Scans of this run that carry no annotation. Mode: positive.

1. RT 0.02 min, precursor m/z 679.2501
mz INTENSITY
243.1043 3
337.1032 42
338.1078 10
365.1345 100
366.1382 19
367.1360 3

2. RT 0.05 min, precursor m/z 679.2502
mz INTENSITY
149.0610 2
337.1040 42
338.1077 7
339.1073 2
365.1339 100
366.1387 20
367.1451 4

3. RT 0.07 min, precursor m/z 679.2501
mz INTENSITY
337.1036 49
338.1104 7
339.1112 2
365.1360 100
366.1397 16

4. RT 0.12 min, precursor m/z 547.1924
mz INTENSITY
233.0779 19
337.1040 100
338.1058 18
339.1131 4

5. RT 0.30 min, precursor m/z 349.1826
mz INTENSITY
153.0557 5
154.0584 13
173.0280 4
185.0741 4
203.0545 9
207.0545 5
303.1375 4
349.1813 100

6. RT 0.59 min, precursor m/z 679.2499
mz INTENSITY
243.0934 2
337.1029 45
338.1053 8
339.1091 2
365.1341 100
366.1378 22
367.1426 2

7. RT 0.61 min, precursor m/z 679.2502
mz INTENSITY
337.1033 49
338.1066 11
365.1346 100
366.1384 21
367.1399 2

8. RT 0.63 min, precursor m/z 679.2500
mz INTENSITY
163.0735 3
243.0983 2
337.1031 48
338.1075 10
365.1347 100
365.2366 2
366.1392 20
367.1436 2

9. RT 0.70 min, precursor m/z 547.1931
mz INTENSITY
233.0766 14
337.1054 100
338.1042 28
339.1113 6

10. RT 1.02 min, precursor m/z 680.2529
mz INTENSITY
337.1026 53
338.1072 10
365.1346 100
365.2488 1
366.1360 22
366.7979 1
367.1370 8
368.1435 2
383.1323 1
461.0460 1
651.5386 1

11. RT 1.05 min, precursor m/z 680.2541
mz INTENSITY
243.0971 1
337.0476 2
337.1034 39
338.1079 10
339.1112 2
365.1342 100
365.2035 1
366.1384 25
366.2188 1
367.1418 3
432.7886 1
513.2395 1

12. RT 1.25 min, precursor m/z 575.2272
mz INTENSITY
233.0817 15
234.0854 7
251.0213 6
261.0282 5
261.1074 32
310.9153 6
337.1022 100
338.1071 19
339.1106 8
348.8132 8
354.8688 11
359.9112 5
365.0174 7
365.1390 69
366.1322 12
422.0101 5
437.8219 5
468.8946 6
474.9664 5
475.9674 6
555.0126 5
557.9182 5

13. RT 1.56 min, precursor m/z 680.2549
mz INTENSITY
227.0928 1
233.0765 1
243.0975 4
337.1052 45
337.9696 1
338.1089 9
339.1108 3
357.0758 1
365.1349 100
366.1368 21
367.1414 4
367.9959 1
368.1307 1
371.0722 2
379.0327 1
387.1107 1
498.8336 1
502.7322 1
555.8802 1
672.6354 1

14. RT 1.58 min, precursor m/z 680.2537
mz INTENSITY
243.0923 1
337.1051 36
338.1074 5
339.0990 1
341.1857 1
365.1344 100
365.2292 1
365.2840 1
366.1343 13
367.1404 2
571.6993 1
576.8552 1

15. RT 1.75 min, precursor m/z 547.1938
mz INTENSITY
149.0609 2
150.0652 4
181.0854 3
215.0307 2
233.0327 4
233.0785 17
234.0831 2
261.1110 3
311.0690 4
330.9774 2
335.6904 3
337.1026 100
338.1058 21
339.1064 8
436.0445 2
441.1443 5
478.7998 2
501.0606 3
508.8886 3
516.9087 2
542.6780 3

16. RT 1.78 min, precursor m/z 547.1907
mz INTENSITY
90.9789 3
149.0611 3
233.0743 12
234.0809 3
237.1148 3
261.1068 2
305.0317 3
336.7030 2
337.1038 100
337.6631 3
338.1078 19
339.0651 3
340.1105 3
347.0346 3
353.8608 3
365.1393 4
457.0700 3
469.0422 4

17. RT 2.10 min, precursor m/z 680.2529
mz INTENSITY
267.0751 1
337.1035 44
338.1055 10
338.1619 1
339.1088 1
365.1342 100
366.1404 17
366.1920 1
367.1432 4
400.7990 1
553.4578 1
577.9924 1

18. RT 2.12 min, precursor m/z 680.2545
mz INTENSITY
183.0951 1
252.9845 1
290.8862 1
316.8859 1
323.1985 1
337.1021 57
337.1828 1
338.1058 10
339.1155 1
365.1340 100
365.1952 1
365.2254 2
366.1363 18
367.1397 3
389.0969 1
438.4906 1
442.7603 1
530.7896 1
552.9212 1

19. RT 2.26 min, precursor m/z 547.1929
mz INTENSITY
173.0293 4
183.1052 3
233.0773 19
234.0789 4
261.1193 2
322.1224 3
332.9865 2
334.0103 3
337.1024 100
338.1054 15
339.1002 3
365.1373 6
371.0026 3
387.1833 3
403.9321 3
412.8452 4
424.8761 3
430.9109 3
431.9352 3
436.7259 2
442.7860 4
529.0288 3

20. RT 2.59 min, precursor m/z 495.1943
mz INTENSITY
147.0499 7
183.1066 7
185.0765 15
239.9774 8
247.0908 8
281.0360 7
295.9642 8
297.0923 7
303.2142 8
312.0808 7
312.9472 10
319.1039 9
328.7949 7
337.1066 100
338.1141 7
377.1140 11
382.2496 7
419.0287 6
434.8118 5
435.9742 5
468.0650 7

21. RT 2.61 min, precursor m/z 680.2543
mz INTENSITY
243.0977 1
337.1033 47
338.1073 8
339.1014 2
340.1193 1
365.1343 100
366.1389 23
367.1382 3

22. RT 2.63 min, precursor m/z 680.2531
mz INTENSITY
243.0989 1
337.1048 49
337.2389 1
338.1050 13
339.1057 2
365.1349 100
366.1400 30
367.1454 4

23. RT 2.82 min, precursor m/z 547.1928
mz INTENSITY
141.0950 2
149.0595 2
209.0705 2
219.0713 2
233.0740 10
237.1343 2
249.1077 2
269.0655 2
300.8304 2
301.0904 2
304.9960 2
305.0805 2
335.6800 2
337.1041 100
338.1055 19
356.1041 2
365.1281 2
369.1545 2
372.9649 2
389.0427 2
396.8755 2
512.5360 2

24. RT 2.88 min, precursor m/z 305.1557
mz INTENSITY
137.0601 10
146.0166 5
149.0995 7
157.0398 8
160.9919 6
163.0388 8
164.9879 7
195.0383 6
197.0498 6
209.0611 6
210.9938 9
211.0462 7
215.0197 13
215.0456 8
218.0136 7
225.0581 12
235.0961 8
261.1653 6
285.9289 6
303.1472 5
305.1575 100

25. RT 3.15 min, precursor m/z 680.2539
mz INTENSITY
337.1032 49
338.1059 9
339.1057 2
365.1346 100
365.1922 1
366.1392 23
367.1422 3

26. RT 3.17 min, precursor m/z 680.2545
mz INTENSITY
337.1031 58
338.1083 11
365.1340 100
365.1931 2
366.1385 29
367.1390 3

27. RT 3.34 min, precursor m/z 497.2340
mz INTENSITY
137.0634 10
151.0737 11
163.0744 9
181.0464 9
182.0361 8
209.0813 8
215.0232 13
230.0962 12
281.0737 13
287.0748 8
313.0219 11
314.8857 9
337.1046 19
339.1154 10
346.0475 9
435.2145 9
437.2326 10
475.1306 8
479.2509 17
495.0803 8
495.2445 62
497.2394 100

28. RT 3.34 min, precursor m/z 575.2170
mz INTENSITY
101.0243 6
167.1032 7
181.0530 6
191.0778 5
223.0985 5
227.1259 6
233.0804 8
243.0953 5
261.1077 21
265.1177 5
337.1042 72
338.1028 10
352.2640 5
365.1351 100
366.1428 13
367.1352 7
398.0660 6
438.9841 7
446.1267 6
504.1058 5
547.0943 5
575.2134 13

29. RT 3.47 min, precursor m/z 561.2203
mz INTENSITY
133.0842 7
137.0619 6
149.0428 5
181.0484 9
213.0433 25
213.0710 5
231.0531 44
247.0255 5
249.0650 100
249.1105 9
250.0681 5
251.1291 5
267.0706 10
337.1035 38
338.1063 5
371.0872 8
387.1308 86
388.1318 7
389.1443 8
406.1440 8
527.1662 6
547.3254 8

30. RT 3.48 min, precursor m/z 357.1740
mz INTENSITY
81.0703 8
105.0329 83
149.0564 7
163.0739 47
175.1116 10
177.9964 8
178.0290 8
179.0556 12
181.0535 42
182.0566 8
197.0668 32
198.0683 8
199.0658 23
201.0617 7
215.0794 55
216.0765 18
217.0712 49
231.0521 14
233.0874 100
235.0831 29
235.1631 8
355.2088 8

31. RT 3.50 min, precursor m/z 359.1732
mz INTENSITY
105.0341 100
106.0410 7
137.0679 6
163.0728 36
181.0502 29
183.1027 5
193.0358 5
197.0500 15
199.0631 44
201.0672 8
205.0888 5
213.0394 6
215.0227 7
215.0538 10
215.0762 16
216.0760 7
217.0715 52
218.0785 13
225.0541 5
233.0741 14
235.0838 65
339.1645 8

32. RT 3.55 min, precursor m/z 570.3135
mz INTENSITY
107.0526 8
151.0430 6
163.0746 11
173.0546 6
181.0514 22
189.0944 6
191.0824 6
215.0328 5
233.1225 6
237.1114 6
249.1134 100
250.1152 7
267.1527 13
323.1450 9
337.1011 6
338.1181 9
339.1174 6
362.0716 6
369.1635 7
372.0423 8
568.3036 6
570.3148 29

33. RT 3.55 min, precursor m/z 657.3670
mz INTENSITY
151.0493 7
195.0523 5
208.1011 5
213.0172 5
260.0838 5
267.1549 8
284.0978 6
310.0511 5
310.0904 5
327.0417 6
337.1026 8
338.1097 6
339.1059 23
341.1877 12
377.9821 6
397.1760 6
407.0556 5
425.1559 5
435.0750 5
489.2211 7
655.3419 8
657.3649 100

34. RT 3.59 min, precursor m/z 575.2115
mz INTENSITY
160.0398 5
205.0448 2
227.1655 4
231.1006 3
249.1105 9
250.1129 3
261.1082 12
266.1107 2
267.1557 9
299.0868 2
331.1323 2
333.0282 2
337.1003 27
352.1568 2
365.1344 26
366.1310 3
367.1447 3
429.1601 2
437.9422 3
543.2137 2
545.1552 2
575.2107 100

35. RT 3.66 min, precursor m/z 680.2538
mz INTENSITY
181.0502 4
182.0508 2
243.0933 1
337.1024 53
338.1056 11
339.1073 1
365.1338 100
366.1389 24
367.1379 5

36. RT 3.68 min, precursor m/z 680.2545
mz INTENSITY
161.1133 1
181.0509 6
325.0928 2
337.1034 50
338.1062 11
365.1353 100
366.1367 19
367.1389 3
367.1987 2
368.1455 1

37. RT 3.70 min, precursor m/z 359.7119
mz INTENSITY
89.0599 5
105.0344 70
105.1084 5
106.0371 9
122.0687 5
133.0874 20
134.0900 8
144.0749 7
163.0757 100
164.0784 10
178.9990 7
181.0496 25
183.0880 6
240.1091 7
245.0690 7
247.1316 8
251.0803 8
277.0876 5
300.8253 5
331.2173 5
337.1590 6
347.1633 5

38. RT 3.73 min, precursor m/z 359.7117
mz INTENSITY
101.0588 3
105.0335 100
137.0570 8
142.0255 4
163.0759 70
164.0750 5
165.0586 4
169.1452 5
175.0717 3
175.1089 4
181.0513 9
182.0842 4
184.0509 7
189.1202 4
196.0886 6
234.1202 7
240.1163 5
241.0881 4
263.0519 3
263.1077 4
277.0977 4
331.2010 4

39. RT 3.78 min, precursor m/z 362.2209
mz INTENSITY
105.0338 39
106.0353 3
131.0729 3
133.0860 5
137.0570 3
145.1023 3
163.0751 100
164.0788 22
178.1122 3
182.0491 3
215.0235 4
219.0811 4
227.0658 4
243.0995 6
263.0795 7
264.0849 3
265.1024 3
301.0941 7
302.1000 5
317.1335 3
319.1063 8
345.0798 3

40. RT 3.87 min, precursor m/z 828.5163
mz INTENSITY
131.0778 11
133.0851 100
134.0889 13
162.1207 9
175.0965 17
177.1111 50
180.1243 8
221.1459 13
239.1519 13
251.1755 8
337.1013 13
382.1002 9
441.2665 11
611.0275 10
617.0573 8
635.4072 9
650.0795 8
722.1680 9
811.4861 35
812.4936 18
825.9810 8
828.5230 30

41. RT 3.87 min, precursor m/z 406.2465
mz INTENSITY
89.0574 16
102.0709 9
131.0408 9
133.0844 13
177.1121 7
193.0699 9
229.0457 8
233.0726 8
235.0816 10
245.1438 8
247.0943 7
253.0726 10
261.1259 8
272.1491 100
273.1573 11
279.1761 8
319.1490 9
341.1797 9
346.9452 8
350.1136 8
373.1113 14
404.1937 12

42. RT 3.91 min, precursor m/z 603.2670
mz INTENSITY
227.0579 12
228.0620 1
245.0687 23
246.0712 2
263.0790 58
264.0819 5
265.0813 1
281.0913 7
365.1350 1
415.1619 100
416.1646 21
417.1649 4
433.1734 7
434.1750 2

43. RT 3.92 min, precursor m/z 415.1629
mz INTENSITY
153.0214 4
171.0326 8
189.0432 9
190.0445 1
201.0444 3
207.0586 3
209.0466 14
211.0791 2
215.0609 2
225.1450 2
227.0574 51
228.0606 7
229.0905 2
245.0683 100
246.0729 8
247.0693 1
247.0983 2
263.0787 80
264.0815 7
265.0801 3
268.0820 2
281.0911 6

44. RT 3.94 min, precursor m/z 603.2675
mz INTENSITY
209.0451 1
227.0583 13
245.0687 29
246.0710 3
263.0792 77
264.0808 6
265.0825 2
281.0900 8
415.1627 100
416.1669 19
417.1675 3
433.1746 8
434.1754 2

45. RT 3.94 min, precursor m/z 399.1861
mz INTENSITY
139.0473 2
149.0554 2
173.0677 3
191.0760 12
193.0708 13
194.0708 3
195.0672 2
211.0905 81
212.0875 10
227.0597 4
229.0909 100
230.0946 22
231.0893 14
233.0811 2
245.0673 4
247.1016 74
248.1060 12
249.0981 10
263.0785 3
381.1746 13
383.1742 3
399.1879 20

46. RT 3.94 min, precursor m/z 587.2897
mz INTENSITY
211.0876 2
229.0916 6
230.0956 1
245.0673 3
247.1028 11
248.1010 2
249.0970 2
263.0808 6
281.0922 1
337.1034 3
381.1767 10
382.1797 3
383.1380 1
383.1744 2
397.1156 1
399.1270 1
399.1841 100
400.1900 32
401.1854 19
402.1879 2
415.1592 5

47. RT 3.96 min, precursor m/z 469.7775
mz INTENSITY
89.0611 41
133.0849 100
175.0972 13
177.1133 71
188.1042 16
210.1136 13
221.1362 26
225.1446 19
233.0742 13
233.1071 12
239.1513 14
241.0674 12
249.1455 13
259.0883 14
261.1063 30
283.0331 13
283.1726 15
299.1005 11
337.1020 17
385.2383 10
451.2595 16
467.2646 44

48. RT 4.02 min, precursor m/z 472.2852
mz INTENSITY
117.0705 6
133.0896 6
218.1615 5
233.0751 51
234.0900 8
238.9971 9
245.1392 6
246.1163 7
247.0891 11
261.0647 6
261.1090 85
262.1124 9
263.1245 100
264.1286 10
265.1092 8
265.1414 38
281.0660 6
282.0506 7
283.0250 12
287.1183 8
388.3399 6
424.1642 6

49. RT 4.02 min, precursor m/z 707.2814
mz INTENSITY
181.0480 5
220.0942 3
233.0744 6
234.0812 4
285.0631 6
339.0867 3
342.1496 4
365.1348 100
365.6946 4
366.1377 19
367.2068 5
391.2084 7
395.1714 3
397.0762 4
399.9766 4
414.9925 5
448.1141 3
473.1221 3
493.1681 4
494.1685 7
499.1890 14
517.1844 4

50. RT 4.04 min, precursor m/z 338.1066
mz INTENSITY
105.0333 60
106.0378 19
145.0169 7
149.0599 12
160.9895 22
161.9955 11
163.0279 9
179.0010 43
180.0051 9
181.0386 15
197.0117 49
198.0134 10
207.0510 9
215.0222 100
216.0254 31
217.0197 9
219.0148 11
233.0324 12
267.0526 20
268.0559 9
285.0629 16
286.0675 9

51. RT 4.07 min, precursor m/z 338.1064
mz INTENSITY
105.0338 72
106.0374 14
145.0157 19
149.0590 14
160.9895 31
163.0251 9
178.9995 31
181.0357 15
182.0412 7
197.0099 46
198.0137 23
199.0203 7
199.0447 15
207.0583 9
215.0219 100
216.0240 35
219.0119 12
225.0571 10
233.0341 10
267.0562 15
285.0667 15
286.0701 13

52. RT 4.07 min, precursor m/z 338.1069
mz INTENSITY
79.0484 6
105.0331 100
149.0560 11
160.9919 13
163.0279 12
175.0851 11
179.0016 15
181.0378 7
197.0112 39
198.0154 19
199.0475 15
202.0038 9
215.0204 86
216.0246 24
219.0139 12
223.0077 7
233.0320 18
234.0330 6
249.0456 22
267.0507 16
271.0812 9
285.0814 6

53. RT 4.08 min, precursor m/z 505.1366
mz INTENSITY
149.0564 15
160.9888 13
179.0008 38
181.0435 15
181.0803 14
197.0103 50
215.0205 90
233.0306 15
233.0740 24
235.1268 12
237.1139 15
249.0445 26
267.0519 67
268.0546 13
269.0848 11
285.0640 100
293.1390 19
295.0468 63
295.1525 41
296.0634 16
313.0598 25
331.0364 12

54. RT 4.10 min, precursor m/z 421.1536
mz INTENSITY
105.0323 10
146.0595 8
149.0598 61
150.0639 18
151.0311 7
152.9904 19
165.0582 8
169.0828 8
199.0813 8
211.0621 17
217.0766 10
218.0858 7
221.1112 11
229.0706 33
230.0854 7
231.0749 8
233.0753 14
247.0840 100
249.0839 10
276.1498 7
303.1651 9
419.2010 7

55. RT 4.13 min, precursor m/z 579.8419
mz INTENSITY
47.9979 13
87.0432 15
89.0612 39
124.0826 21
133.0845 73
144.0749 24
157.0852 14
177.1113 39
233.0811 15
234.0749 13
263.0880 14
265.1678 15
267.1517 36
268.1595 13
283.1732 19
337.1035 100
338.1024 22
365.1366 35
366.1386 67
367.1410 30
368.1531 14
407.0634 12

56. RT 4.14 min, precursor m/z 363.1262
mz INTENSITY
83.0449 14
105.0328 81
106.0353 21
109.1470 13
137.0939 24
161.0577 15
163.0756 100
164.0775 47
165.9944 13
174.1342 16
181.0653 15
187.0254 15
192.1727 13
193.1040 14
197.0083 23
213.0674 13
231.1084 16
243.0965 27
263.0770 19
294.9984 12
323.1361 13
355.1011 12

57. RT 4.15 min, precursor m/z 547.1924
mz INTENSITY
149.0563 1
233.0767 20
335.1758 1
337.1032 100
338.1046 20
339.1112 1

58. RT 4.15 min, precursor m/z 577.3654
mz INTENSITY
89.0601 3
133.0857 6
144.0748 3
166.0906 3
177.1110 7
209.1445 2
233.0799 5
261.1064 6
263.0941 2
263.1226 3
265.1526 2
283.1731 3
323.1434 2
337.1029 27
337.1489 2
338.1080 10
353.2264 3
354.0921 2
365.1357 100
366.1398 31
367.1391 4
505.1830 2

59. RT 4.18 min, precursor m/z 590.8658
mz INTENSITY
133.0851 7
144.0723 8
149.1591 7
155.0629 7
156.9514 7
163.0436 7
177.1196 8
249.1101 8
277.1024 17
278.1133 9
279.1524 12
337.1019 48
337.1479 7
365.1320 100
365.1896 8
366.1388 34
421.1539 17
427.1125 7
428.9936 8
435.0707 7
545.0319 7
589.3023 14

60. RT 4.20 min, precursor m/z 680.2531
mz INTENSITY
243.0988 1
337.1035 55
337.1980 1
338.1060 9
339.1107 1
363.1772 1
365.1344 100
365.1907 2
366.1384 26
367.1385 4

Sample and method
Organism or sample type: Homo sapiens
Acquired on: maXis
Study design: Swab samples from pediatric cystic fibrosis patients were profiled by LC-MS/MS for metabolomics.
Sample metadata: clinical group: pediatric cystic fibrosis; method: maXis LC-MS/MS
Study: Pediatric CF samples
Repository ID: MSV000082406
